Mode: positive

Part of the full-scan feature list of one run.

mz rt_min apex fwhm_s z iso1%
201.974 15.51 3.0e0 7 - -
149.932 15.52 2.6e1 14 - -
135.974 15.52 1.3e1 8 - -
283.270 15.52 1.1e1 8 - -
396.328 15.52 9.1e0 17 - -
1003.274 15.52 8.1e0 7 - -
611.202 15.52 7.1e0 8 - -
137.965 15.52 5.1e0 12 - -
105.958 15.52 5.1e0 6 - -
928.264 15.56 1.4e1 7 - -
172.986 15.56 8.1e0 7 - -
658.507 15.58 2.3e1 6 - -
927.240 15.58 2.3e1 7 - -
659.521 15.58 1.2e1 6 - -
106.907 15.58 1.0e1 14 - -
584.463 15.58 7.1e0 7 - -
525.261 15.58 3.0e0 10 - -
610.182 15.61 1.4e1 9 - -
103.956 15.63 1.3e1 27 - -
531.385 15.63 9.1e0 14 - -
146.987 15.63 4.1e0 9 - -
610.192 15.64 1.5e1 15 - -
746.572 15.64 1.0e1 8 - -
366.324 15.64 8.1e0 10 - -
207.160 15.64 8.1e0 9 - -
639.176 15.64 6.1e0 6 - -
485.412 15.66 2.4e1 8 - -
482.404 15.66 2.1e1 44 1 43
684.196 15.66 9.1e0 6 - -
102.506 15.68 7.1e0 12 - -
145.958 15.69 2.0e1 10 - -
415.393 15.69 8.1e0 9 - -
135.975 15.69 5.1e0 5 - -
105.955 15.69 5.1e0 16 - -
184.983 15.71 2.0e1 7 - -
537.162 15.71 1.7e1 27 - -
108.514 15.71 7.1e0 8 - -
228.189 15.73 1.4e1 12 - -
407.326 15.73 1.0e1 6 - -
619.436 15.73 6.1e0 8 - -
512.405 15.75 9.1e0 8 - -
282.276 15.76 2.3e1 27 - -
144.981 15.76 1.6e1 19 - -
482.841 15.78 1.5e1 11 - -
172.990 15.78 1.1e1 14 - -
149.021 15.78 1.1e1 19 - -
142.103 15.78 8.1e0 7 - -
644.503 15.78 5.1e0 6 - -
136.020 15.80 1.1e1 43 - -
199.179 15.80 8.1e0 6 - -
483.822 15.80 8.1e0 13 - -
407.929 15.81 1.6e1 7 - -
284.908 15.83 1.4e1 8 - -
615.482 15.85 1.5e1 18 - -
684.187 15.86 9.1e0 9 - -
410.350 15.86 8.1e0 14 - -
236.163 15.86 7.1e0 5 - -
537.168 15.88 2.0e1 18 - -
482.396 15.90 2.3e1 20 - -
427.373 15.90 1.4e1 5 - -
528.410 15.90 1.2e1 15 - -
145.956 15.92 1.9e1 8 - -
658.498 15.92 1.8e1 10 - -
117.958 15.93 1.8e1 9 - -
407.322 15.93 9.1e0 4 - -
186.978 15.93 8.1e0 11 - -
170.096 15.95 1.9e1 33 - -
184.988 15.95 1.7e1 12 - -
335.279 15.95 1.0e1 8 - -
124.088 15.95 8.1e0 13 - -
142.101 15.95 7.7e0 5 - -
539.165 15.97 6.1e0 7 - -
146.975 15.97 5.1e0 16 - -
626.214 15.98 6.1e0 9 - -
443.332 16.00 1.1e1 13 - -
406.323 16.00 9.1e0 6 - -
100.073 16.02 8.6e0 10 - -
100.959 16.02 4.1e0 7 - -
106.906 16.04 1.0e1 9 - -
237.165 16.04 4.1e0 6 - -
538.168 16.05 1.4e1 12 - -
108.904 16.05 8.4e0 7 - -
136.022 16.07 1.4e1 15 - -
571.466 16.09 1.1e1 6 - -
139.990 16.09 9.1e0 14 - -
105.954 16.09 6.1e0 10 - -
170.984 16.09 2.0e0 9 - -
610.182 16.10 1.7e1 9 - -
101.965 16.10 1.3e1 19 - -
453.781 16.10 6.1e0 8 - -
106.904 16.12 1.2e1 14 - -
101.971 16.12 7.1e0 10 - -
686.186 16.12 7.1e0 12 - -
117.962 16.12 5.1e0 9 - -
182.190 16.12 5.1e0 6 - -
611.172 16.14 1.0e1 7 - -
153.128 16.14 9.1e0 10 - -
108.907 16.14 9.1e0 9 - -
460.324 16.14 2.0e0 7 - -
142.992 16.15 6.1e0 4 - -
133.975 16.17 1.2e1 9 - -
172.981 16.17 6.1e0 9 - -
111.054 16.17 3.0e0 8 - -
613.173 16.17 3.0e0 9 - -
484.388 16.19 1.9e1 8 - -
273.173 16.19 4.1e0 6 - -
170.095 16.21 2.1e1 6 - -
482.401 16.22 1.6e1 10 - -
184.986 16.22 1.1e1 6 - -
272.277 16.22 5.1e0 6 - -
311.197 16.22 3.0e0 5 - -
526.425 16.24 1.6e1 7 - -
111.015 16.24 1.0e1 5 - -
684.195 16.24 6.1e0 9 - -
357.254 16.24 6.1e0 9 - -
393.131 16.24 3.0e0 5 - -
355.293 16.24 2.5e0 9 - -
112.088 16.26 8.1e0 13 - -
101.507 16.26 7.4e0 9 - -
333.310 16.26 6.1e0 7 - -
484.396 16.27 1.4e1 8 - -
406.927 16.27 5.1e0 4 - -
674.456 16.27 2.0e0 9 - -
628.182 16.29 1.5e1 8 - -
245.882 16.29 1.3e1 12 - -
147.933 16.31 2.5e1 26 - -
102.129 16.31 1.7e1 30 - -
117.064 16.31 3.0e0 12 - -
237.165 16.31 3.0e0 8 - -
686.204 16.31 3.0e0 7 - -
291.196 16.31 2.0e0 8 - -
144.983 16.32 1.6e1 7 - -
145.957 16.32 1.3e1 9 - -
111.018 16.34 1.1e1 12 - -
108.904 16.34 1.1e1 17 - -
396.331 16.34 9.3e0 11 - -
170.099 16.36 1.9e1 9 - -
610.193 16.36 9.1e0 7 - -
498.391 16.36 2.0e0 8 - -
143.958 16.38 1.9e1 29 - -
149.021 16.38 1.2e1 9 - -
124.091 16.38 7.1e0 5 - -
184.982 16.39 1.1e1 14 - -
570.448 16.41 1.0e1 5 - -
101.967 16.41 9.1e0 5 - -
100.079 16.43 8.1e0 8 - -
236.168 16.43 7.1e0 7 - -
115.961 16.43 6.1e0 13 - -
498.411 16.43 3.0e0 15 - -
105.955 16.44 1.1e1 8 - -
526.433 16.44 7.1e0 7 - -
149.026 16.46 1.0e1 15 - -
441.322 16.46 2.0e0 8 - -
146.979 16.48 8.1e0 10 - -
136.019 16.49 8.1e0 10 - -
101.509 16.49 4.1e0 5 - -
484.402 16.53 9.1e0 5 - -
115.966 16.53 6.1e0 7 - -
190.956 16.53 3.0e0 7 - -
142.098 16.55 2.0e1 20 - -
144.982 16.55 1.7e1 24 - -
103.958 16.55 1.6e1 43 - -
112.087 16.55 6.1e0 10 - -
105.956 16.55 6.1e0 9 - -
170.099 16.58 1.5e1 10 - -
101.965 16.58 5.1e0 19 - -
174.130 16.58 3.0e0 6 - -
101.011 16.60 6.9e0 12 - -
424.356 16.60 3.0e0 12 - -
145.954 16.61 8.1e0 7 - -
138.984 16.63 5.1e0 7 - -
103.134 16.63 4.1e0 11 - -
146.983 16.66 1.1e1 24 - -
108.904 16.66 8.1e0 7 - -
102.092 16.68 2.2e1 11 - -
371.313 16.72 5.1e0 15 - -
143.963 16.73 8.7e0 8 - -
106.905 16.77 9.1e0 17 - -
174.122 16.77 2.0e0 6 - -
184.987 16.78 3.0e0 4 - -
103.089 16.80 9.1e0 10 - -
100.075 16.82 3.0e0 11 - -
112.015 16.83 3.0e0 7 - -
108.080 16.87 2.0e0 9 - -
100.510 16.89 5.1e0 5 - -
124.091 16.94 2.0e0 9 - -
228.194 17.02 2.3e1 5 - -
100.506 17.02 5.1e0 12 - -
339.347 17.04 2.5e1 5 - -
100.073 17.06 3.0e0 10 - -
144.985 17.09 2.4e1 16 - -
102.127 17.09 2.0e1 37 - -
539.157 17.09 6.1e0 7 - -
147.930 17.11 2.0e1 10 - -
103.957 17.11 1.3e1 11 - -
335.277 17.12 4.7e0 10 - -
103.954 17.14 1.1e1 8 - -
611.177 17.14 6.1e0 13 - -
282.225 17.14 2.0e0 6 - -
146.981 17.16 1.0e1 15 - -
